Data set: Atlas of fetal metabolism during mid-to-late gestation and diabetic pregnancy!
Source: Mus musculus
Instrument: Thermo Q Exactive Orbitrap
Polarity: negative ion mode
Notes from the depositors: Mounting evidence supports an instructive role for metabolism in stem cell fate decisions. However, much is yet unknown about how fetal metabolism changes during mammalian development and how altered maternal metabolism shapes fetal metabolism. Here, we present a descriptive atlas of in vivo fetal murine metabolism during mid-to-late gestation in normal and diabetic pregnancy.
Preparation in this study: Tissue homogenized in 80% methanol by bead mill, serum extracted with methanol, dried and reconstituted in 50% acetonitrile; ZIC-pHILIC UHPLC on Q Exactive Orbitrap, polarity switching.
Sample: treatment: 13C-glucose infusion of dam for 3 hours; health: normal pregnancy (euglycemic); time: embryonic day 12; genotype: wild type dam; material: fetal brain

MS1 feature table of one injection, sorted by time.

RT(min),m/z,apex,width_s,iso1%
4.19,236.0922,3.0e4,16,-
4.19,232.0860,2.6e4,16,-
4.19,171.0031,2.3e4,50,-
4.19,168.0568,2.3e4,180,-
4.19,154.0240,2.3e4,48,-
4.19,95.0036,2.0e4,60,-
4.19,166.0644,2.0e4,211,-
4.19,265.0430,1.7e4,13,-
4.19,113.0591,1.4e4,104,-
4.24,245.0765,2.6e5,32,10
4.24,89.0267,1.9e5,16,-
4.24,217.0338,1.3e5,32,-
4.24,239.0386,1.1e5,26,-
4.24,223.0378,8.8e4,29,-
4.24,182.8970,7.9e4,86,-
4.24,122.9658,7.2e4,126,-
4.24,172.0598,6.5e4,38,-
4.24,91.0531,4.2e4,29,-
4.24,291.9947,4.0e4,29,-
4.24,377.1403,3.5e4,135,-
4.24,154.9456,3.5e4,26,-
4.24,343.0613,3.0e4,22,-
4.24,184.8932,2.9e4,110,-
4.24,110.0342,2.8e4,48,-
4.24,330.1289,2.5e4,35,-
4.24,269.9778,2.4e4,26,-
4.24,211.0071,2.3e4,26,-
4.24,272.0175,2.2e4,98,-
4.24,232.9232,2.2e4,48,-
4.24,120.0649,1.8e4,29,-
4.30,172.9562,2.0e5,35,-
4.30,89.0349,1.4e5,26,-
4.30,145.0124,4.9e4,32,-
4.30,447.1893,3.4e4,38,-
4.30,485.2049,3.1e4,45,-
4.30,99.0064,2.6e4,79,-
4.30,197.9563,2.6e4,105,-
4.30,304.1020,2.5e4,35,-
4.30,238.0423,2.4e4,16,-
4.30,173.9558,2.3e4,19,-
4.30,215.1023,2.0e4,44,-
4.30,334.0251,2.0e4,41,-
4.30,317.0157,2.0e4,19,-
4.35,181.0159,1.2e5,19,-
4.35,226.0819,1.1e5,35,-
4.35,152.0224,7.6e4,16,-
4.35,398.0861,7.2e4,16,-
4.35,130.1029,6.4e4,41,-
4.35,298.0223,6.1e4,22,-
4.35,174.0391,4.8e4,38,-
4.35,174.0755,4.1e4,38,-
4.35,166.0601,4.0e4,45,-
4.35,342.0118,3.0e4,16,-
4.35,304.0510,2.9e4,13,-
4.35,78.9938,2.3e4,16,-
4.35,361.1488,2.3e4,132,-
4.35,235.0379,2.2e4,13,-
4.35,176.0448,1.8e4,25,-
4.35,94.9911,1.7e4,16,-
4.40,91.0384,2.2e5,32,-
4.40,207.0759,2.2e5,25,9
4.40,135.0296,1.7e5,29,-
4.40,396.0698,1.6e5,16,-
4.40,325.9658,1.1e5,19,-
4.40,201.1116,9.0e4,41,-
4.40,197.0205,8.7e4,35,-
4.40,173.9825,6.4e4,25,-
4.40,153.0001,5.1e4,22,-
4.40,301.9988,4.6e4,25,-
4.40,130.0803,4.6e4,19,-
4.40,363.0887,3.6e4,28,-
4.40,122.0707,3.2e4,35,-
4.40,217.0509,3.0e4,35,-
4.40,142.0855,2.9e4,44,-
4.40,229.1067,2.5e4,63,-
4.40,159.0282,2.4e4,51,-
4.40,205.0893,2.3e4,44,-
4.40,106.9792,2.1e4,13,-
4.40,230.9848,1.8e4,41,-
4.40,159.0759,1.5e4,41,-
4.46,182.9348,1.2e5,51,-
4.46,182.9873,1.1e5,57,-
4.46,151.9799,9.8e4,16,-
4.46,152.0196,6.3e4,16,-
4.46,131.0437,3.0e4,34,-
4.46,365.1368,2.9e4,38,-
4.46,144.0438,2.1e4,25,-
4.46,256.0579,1.8e4,31,-
4.46,350.0961,1.8e4,19,-
4.46,235.0810,1.6e4,25,-
4.46,169.0854,1.6e4,47,-
4.51,306.0565,2.5e5,16,14
4.51,308.0719,1.1e5,19,-
4.51,270.1005,8.6e4,28,-
4.51,302.0341,3.3e4,12,-
4.51,245.1017,3.0e4,41,-
4.51,131.0826,2.7e4,31,-
4.51,151.9518,2.5e4,25,-
4.51,185.0914,2.5e4,31,-
4.51,160.9477,2.4e4,208,-
